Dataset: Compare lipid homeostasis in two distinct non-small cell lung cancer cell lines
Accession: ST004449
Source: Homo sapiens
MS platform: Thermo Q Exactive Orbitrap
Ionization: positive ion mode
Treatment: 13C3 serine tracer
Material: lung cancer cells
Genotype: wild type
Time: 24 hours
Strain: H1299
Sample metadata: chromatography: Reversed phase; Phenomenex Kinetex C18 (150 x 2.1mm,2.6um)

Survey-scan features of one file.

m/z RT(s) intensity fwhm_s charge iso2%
452.3943 504 1.3e6 5 1 3
678.4705 504 3.4e5 12 1 10
608.3924 504 2.0e5 6 1 -
311.1640 504 2.0e5 13 1 -
684.3962 505 8.5e5 19 1 7
695.3582 505 8.4e5 6 1 10
675.2609 505 7.1e5 5 1 8
656.8089 505 3.9e5 4 2 -
399.3256 505 5.1e5 6 1 -
600.3424 505 2.1e5 6 1 25
622.4078 506 3.7e5 7 1 -
689.3515 506 1.9e5 20 1 -
391.2842 506 1.0e6 418 - -
686.5411 506 8.0e5 5 1 8
278.2453 506 5.2e5 5 1 -
327.2268 506 2.3e5 6 - -
439.3182 507 8.4e5 5 1 -
427.3893 507 1.2e6 6 1 3
449.3711 508 2.2e5 5 1 -
550.3866 509 2.7e5 6 - -
331.2841 511 1.6e6 5 1 -
415.3206 511 2.6e5 7 1 -
315.2528 512 4.5e5 5 1 -
408.3682 512 8.5e5 6 1 -
562.3268 512 5.0e5 5 1 8
604.3115 512 4.9e5 6 1 32
326.3052 512 2.0e5 7 1 -
642.5149 513 1.0e6 5 1 7
391.3415 513 5.6e5 5 1 -
631.3306 513 2.4e5 6 1 -
392.1913 513 2.1e5 215 - -
417.3362 514 6.9e5 6 1 -
327.1742 514 3.4e5 6 1 -
405.2998 514 2.3e5 26 1 -
343.1690 514 1.8e5 6 1 -
704.4859 514 1.7e5 13 - -
457.3287 515 4.0e5 5 1 -
315.1742 515 2.1e5 7 1 -
354.3364 516 2.6e5 6 1 -
506.3128 518 2.6e5 5 1 -
484.3307 518 1.1e6 6 1 2
504.3061 518 6.4e5 6 1 -
434.3343 518 3.4e5 65 - -
598.4890 519 1.3e6 5 1 6
526.2879 519 1.8e5 6 1 -
422.2898 519 2.1e5 5 1 -
445.1200 520 3.6e5 6 1 19
447.3468 521 2.3e5 48 - -
347.3156 521 7.0e5 5 1 14
680.4500 522 6.3e5 5 1 -
285.2212 522 6.0e5 6 1 -
348.3109 522 4.7e5 5 1 -
364.3420 522 4.3e5 6 1 -
257.2475 522 3.7e5 5 1 -
369.2402 523 6.6e5 6 1 9
399.3256 523 3.7e5 6 1 -
439.3181 524 2.3e5 5 - -
518.3689 524 2.1e5 6 1 -
550.3870 525 1.5e6 6 1 5
572.3687 525 2.4e5 6 1 -
554.4628 525 1.4e6 5 1 5
464.3735 525 9.2e5 5 1 5
436.3550 525 5.3e5 6 1 -
429.3362 525 2.4e5 6 1 -
282.2792 526 1.3e6 5 1 -
469.3288 526 2.7e5 5 1 -
304.2610 526 2.1e5 5 1 -
357.2998 528 1.2e6 6 1 2
379.2818 528 1.0e6 6 1 2
339.2893 528 6.7e5 6 1 -
265.2526 528 3.3e5 6 1 -
395.2767 528 2.7e5 7 1 -
355.2842 529 7.8e5 6 1 -
565.4000 530 1.9e5 6 1 -
543.4184 530 1.3e6 6 1 5
349.2373 530 1.2e6 8 1 2
335.2581 530 2.2e5 4 1 -
303.2893 531 5.9e5 5 1 -
320.1703 531 4.5e5 294 - -
371.2196 531 2.6e5 7 - -
508.3400 531 1.8e5 6 1 22
600.4026 531 1.7e5 5 1 -
534.1949 532 5.2e5 6 1 7
510.4367 532 1.4e6 6 1 5
408.2745 534 2.8e5 5 1 -
678.4713 534 4.3e5 18 1 9
702.5155 535 1.8e5 6 1 -
706.4657 536 2.3e5 10 - -
523.3530 536 2.6e5 6 1 -
707.4699 536 1.9e5 7 - -
501.3713 537 1.1e6 6 1 4
426.3063 537 3.8e5 84 - -
558.3555 537 2.7e5 6 1 10
660.5048 537 2.2e5 6 1 11
372.3188 538 1.2e6 389 - -
374.3263 538 6.1e5 4 1 -
353.3050 538 3.3e5 4 1 -
265.2526 539 9.4e5 4 1 -
339.2894 539 1.6e6 4 1 2
395.2557 539 3.6e5 4 1 -
394.3008 539 2.0e5 6 - -
466.4103 540 1.5e6 3 - -
321.2275 540 2.1e5 128 - -
703.5092 540 1.8e5 6 2 -
508.3775 544 6.6e5 8 1 -
681.4958 544 3.3e5 6 2 -
542.4138 546 5.0e5 6 - -
623.3597 546 2.5e5 6 1 25
538.3883 546 4.3e5 5 1 5
510.3926 547 5.4e5 6 1 4
659.4822 547 3.7e5 6 2 -
716.5321 551 6.1e5 6 1 11
721.4873 551 3.9e5 6 1 10
523.3542 552 1.6e6 6 1 4
545.3360 552 4.5e5 6 1 3
637.4693 552 4.1e5 6 2 -
500.3663 552 1.8e5 6 - -
615.4569 555 3.9e5 6 2 -
607.4992 558 3.5e5 5 1 7
635.4981 558 2.0e5 6 1 8
593.4440 559 3.8e5 6 2 -
551.3936 559 2.5e5 5 1 5
654.3343 560 2.5e5 6 1 7
571.4311 563 3.6e5 5 2 -
549.4182 567 3.1e5 6 2 -
527.4050 571 2.3e5 6 2 -
552.4042 580 5.3e5 6 1 5
656.4076 581 5.1e5 6 1 30
657.2371 582 5.2e5 7 1 6
568.1937 584 3.4e5 6 1 27
578.4200 590 2.2e5 6 1 6
699.2455 597 1.8e5 5 1 9
916.4694 597 5.5e5 6 2 -
927.4603 598 1.3e6 5 2 -
905.4789 598 8.8e5 5 2 -
1153.7220 598 8.7e5 5 1 42
1175.7036 598 4.0e5 5 1 42
1356.8013 598 1.8e5 6 1 52
938.4511 598 5.0e5 6 2 -
949.4421 598 2.6e5 6 2 -
935.4439 598 1.7e5 5 2 -
823.6600 610 3.3e5 4 1 18
536.4088 612 2.5e5 6 1 4
622.4457 614 3.6e5 6 1 7
538.4243 617 2.4e5 6 1 5
516.3436 619 1.9e5 6 1 4
704.5321 621 1.9e5 6 1 9
730.5480 633 1.8e5 6 1 12
642.2114 643 5.9e5 6 1 34
571.3968 648 8.5e5 5 1 6
566.4415 648 2.9e5 6 1 7
760.4310 650 5.3e5 12 - -
505.4459 651 4.1e5 8 1 5
606.4487 653 7.3e5 7 1 7
766.5436 653 6.8e5 5 1 10
744.5615 654 1.5e6 6 1 10
749.5430 654 3.2e5 6 1 12
547.4712 655 4.5e5 6 1 7
761.9146 656 3.9e5 6 2 -
792.9015 656 3.6e5 5 2 -
770.9198 656 1.4e6 6 2 -
781.9103 656 9.3e5 6 2 -
759.9294 656 5.9e5 12 1 -
657.2338 657 1.5e6 6 1 6
1227.7564 657 3.7e5 6 1 49
605.3758 657 2.4e5 6 2 -
614.3810 657 6.1e5 5 2 -
647.5110 657 6.1e5 6 1 11
1540.8333 657 2.9e5 6 1 67
702.3890 657 2.1e5 7 2 -
1518.8513 657 1.7e5 6 1 76
1065.7035 658 1.1e6 6 1 39
700.8842 658 1.1e6 7 1 9
523.2988 658 9.8e5 10 1 10
681.3894 658 4.7e5 5 2 -
722.5319 658 3.2e5 6 1 9
533.3549 658 1.8e5 6 - -
1356.7991 658 1.6e6 5 1 50
689.8932 658 1.0e6 6 2 -
711.8751 658 4.6e5 7 2 -
1047.6929 658 3.6e5 6 1 39
669.8973 659 1.1e6 6 2 -
701.3859 659 8.0e5 6 2 -
680.8879 659 5.6e5 6 1 11
671.4021 659 2.1e5 6 - -
884.5428 660 1.3e6 6 1 18
867.5165 660 6.3e5 11 1 18
712.8784 660 2.3e5 7 1 -
748.5483 660 1.7e5 24 - -
854.5383 660 3.2e5 10 1 -
766.5434 663 8.8e5 6 1 -
638.3365 663 6.6e5 5 1 9
1135.7096 664 2.8e5 11 1 48
643.2918 664 2.1e5 6 1 -
588.3544 664 6.7e5 6 2 -
700.5717 664 6.4e5 6 1 36
520.5084 664 3.5e5 5 1 29
682.5610 664 2.8e5 6 1 36
844.6142 665 7.0e5 6 1 45
579.3492 665 1.1e6 6 2 -
599.3455 665 6.1e5 6 2 -
1197.6847 665 3.3e5 6 1 -
538.5189 665 2.0e5 6 1 -
632.4645 665 1.9e5 6 1 -
889.4990 666 1.2e6 6 1 15
849.5065 666 6.0e5 6 1 17
650.4751 666 2.6e5 5 1 -
911.4809 666 2.7e5 6 1 -
800.5334 669 6.5e5 5 1 13
822.5155 670 1.4e6 5 1 12
844.4974 670 3.2e5 6 1 15
817.5604 670 2.8e5 5 1 13
559.5424 671 1.8e5 6 1 -
597.4877 672 1.9e5 6 1 -
673.5280 673 1.2e6 6 1 9
695.5099 673 1.9e5 5 1 12
769.4765 674 2.1e5 7 1 -
747.4945 675 7.9e5 7 1 9
769.4988 676 2.0e5 7 1 11
638.5564 678 1.3e6 9 1 -
817.4988 679 3.2e5 6 1 -
795.5167 679 1.8e5 5 1 14
934.6404 679 6.9e5 6 1 24
812.5433 679 1.9e5 6 1 16
729.5433 680 7.4e5 5 1 10
523.4718 680 5.2e5 5 1 -
756.4806 680 4.6e5 5 1 10
676.4908 680 4.2e5 6 1 8
539.4969 680 1.9e5 5 - -
712.5167 680 5.7e5 5 1 10
573.4873 680 2.5e5 7 1 11
566.4541 681 6.3e5 6 1 -
1018.6287 681 4.3e5 5 1 36
996.6468 681 3.0e5 6 1 44
522.3916 681 2.1e5 6 1 -
798.5627 683 4.3e5 8 1 9
661.5278 685 7.3e5 6 1 8
711.4912 685 1.7e5 10 1 -
824.5801 686 2.5e5 6 1 14
719.5695 686 2.9e5 7 1 18
879.6596 686 1.9e5 6 1 18
592.4698 687 4.0e5 7 1 9
772.5573 687 2.1e5 6 1 -
696.5981 689 6.1e5 8 1 9
853.4810 689 4.8e5 7 1 -
838.5592 689 1.6e6 6 1 13
821.5327 689 1.3e6 6 1 14
826.5439 689 6.4e5 7 1 12
865.4960 689 4.1e5 12 1 12
523.4717 689 3.2e5 5 1 -
809.5174 690 1.3e6 7 1 -
774.5638 692 3.6e5 10 1 -
716.2286 693 8.0e5 5 1 39
765.5115 695 7.8e5 6 1 12
775.4539 695 4.2e5 5 2 -
905.5146 695 2.1e5 10 - -
1044.6436 695 5.0e5 6 1 23
1022.6617 695 4.2e5 6 1 25
759.4876 696 4.0e5 10 1 -
803.5214 696 1.0e6 7 1 13
735.4993 696 7.1e5 10 - -
734.4960 696 3.7e5 10 - -
757.4812 696 1.8e5 10 1 -
634.4797 697 2.4e5 7 1 -
834.5931 698 1.2e6 5 1 34
856.5745 698 1.0e6 5 1 37
750.5634 698 6.1e5 5 1 10
736.5026 698 4.0e5 9 - -
879.4959 700 8.5e5 7 1 9
743.4823 700 5.0e5 6 1 -
873.4886 700 3.2e5 6 1 17
767.5947 700 2.9e5 8 1 -
754.6393 700 2.8e5 9 1 -
636.4954 700 2.3e5 6 1 -
721.5004 700 1.9e5 6 1 -
738.5271 701 2.2e5 5 - -
687.5426 701 3.8e5 9 1 13
717.5533 702 9.1e5 6 1 11
791.5271 702 5.9e5 6 1 16
786.5719 703 1.3e6 6 1 12
905.5150 703 5.5e5 5 1 -
883.5334 703 4.4e5 4 1 -
900.5588 703 4.3e5 6 1 -
785.5057 703 3.2e5 11 1 -
692.9183 703 2.7e5 5 2 -
1406.8131 703 1.8e5 6 - -
623.5026 704 1.1e6 6 1 11
647.4216 704 2.3e5 6 1 -
665.4321 705 2.1e5 7 - -
686.1815 705 3.2e5 7 1 -
897.4885 705 2.8e5 5 1 20
1032.6438 705 2.5e5 6 1 31
722.5322 705 1.9e5 7 1 -
608.4640 706 1.1e6 6 1 7
903.4961 706 6.3e5 5 1 -
1010.6618 706 2.8e5 5 1 16
763.5214 707 1.7e6 14 - -
771.5146 707 3.4e5 5 1 -
749.5324 707 2.3e5 5 1 -
765.5276 707 1.9e5 9 - -
594.8739 708 5.1e5 5 2 -
713.6107 708 2.4e5 5 1 -
812.5247 708 2.4e5 9 1 -
959.5231 708 1.9e5 5 1 -
1184.7702 708 1.7e6 5 1 26
1206.7520 708 1.2e6 5 1 24
761.5148 708 6.1e5 14 1 -
769.4980 708 5.4e5 5 1 -
603.8790 708 3.7e5 5 2 -
764.5426 708 3.3e5 5 1 -
551.5583 708 2.7e5 6 1 -
809.5162 708 2.4e5 8 - -
566.4172 708 2.3e5 6 1 -
614.8699 708 2.2e5 5 2 -
875.6637 709 5.3e5 5 1 19
1395.7966 709 4.6e5 5 1 44
731.6214 709 4.3e5 6 1 13
512.1966 709 4.0e5 6 - -
890.6552 709 2.6e5 5 1 37
747.5163 709 2.5e5 7 - -
1373.8144 709 2.0e5 7 1 45
569.5684 709 1.9e5 5 1 -
709.3920 709 1.9e5 4 2 -
1181.7510 709 1.8e5 5 1 46
690.5055 709 1.7e5 19 - -
1166.7593 709 1.7e5 5 1 -
750.5633 709 1.7e6 6 1 12
687.4100 709 7.3e5 6 2 -
764.5248 709 7.0e5 14 - -
811.5213 709 6.2e5 8 - -
760.5113 709 4.1e5 14 - -
698.4011 709 3.1e5 5 2 -
873.6601 709 2.8e5 9 1 -
772.5448 709 2.0e5 5 1 -
798.5625 709 1.8e5 6 1 -
882.5903 710 6.2e5 7 1 20
804.6104 710 5.0e5 8 1 -
626.2145 710 2.7e5 6 1 32
678.4046 710 2.6e5 4 2 -
802.5204 710 2.3e5 7 - -
656.4615 710 1.8e5 5 - -
845.5126 711 3.1e5 6 1 -
563.5026 711 1.6e6 6 1 8
776.5790 711 9.2e5 7 1 12
860.6085 711 8.8e5 7 1 -
909.5485 711 5.5e5 4 1 24
931.5307 711 5.4e5 5 1 22
872.6568 711 4.7e5 13 - -
823.5309 711 3.3e5 6 1 -
872.5268 711 2.6e5 3 1 -
662.5112 711 1.8e5 7 - -
580.4692 711 1.8e5 4 1 -
652.6012 711 1.7e5 29 - -
850.5456 712 1.6e6 5 1 -
649.5181 712 1.5e6 6 1 13
845.5902 712 8.3e5 5 1 17
926.5742 712 8.0e5 5 1 17
787.5214 712 6.7e5 9 1 12
567.5277 712 4.3e5 4 - -
882.5694 712 1.3e6 24 1 18
762.5631 712 2.0e5 7 - -
763.5665 712 1.8e5 6 - -
785.5165 713 1.9e5 8 - -
605.8778 713 9.8e5 6 2 -
862.6250 713 7.6e5 10 1 42
533.3552 713 2.8e5 4 2 -
764.5697 713 2.7e5 6 1 -
524.3498 713 2.3e5 5 2 -
581.3076 713 2.2e5 6 - -
830.5702 713 2.2e5 4 - -
1227.7567 714 8.0e5 5 1 53
844.6139 714 6.4e5 6 1 33
1249.7388 714 5.8e5 6 1 40
616.3671 714 2.8e5 6 2 -
1770.0868 714 1.9e5 4 1 48
923.5041 714 5.9e5 6 1 19
605.3762 715 1.4e6 6 1 9
1792.0731 715 3.8e5 4 1 51
929.5117 716 6.6e5 8 1 -
658.2377 716 3.2e5 9 - -
714.5505 716 1.9e5 6 1 -
775.5474 716 7.8e5 6 1 12
792.5745 716 3.8e5 7 1 -
834.5277 716 1.9e5 6 - -
837.5373 717 1.1e6 9 - -
797.5294 717 8.7e5 6 1 13
702.5062 717 4.7e5 16 1 -
523.4714 717 2.8e5 16 - -
748.5478 717 2.2e5 9 1 -
752.5376 717 1.8e5 6 - -
748.5111 717 1.7e5 8 - -
694.5218 718 1.1e6 5 1 39
775.5251 718 9.2e5 7 - -
654.5296 718 9.1e5 5 1 44
638.4749 719 3.0e5 12 1 -
749.5149 719 2.2e5 10 - -
774.5721 720 1.4e6 6 1 -
837.6418 720 1.2e6 5 1 12
751.5216 720 6.5e5 10 - -
854.6463 720 5.4e5 5 - -
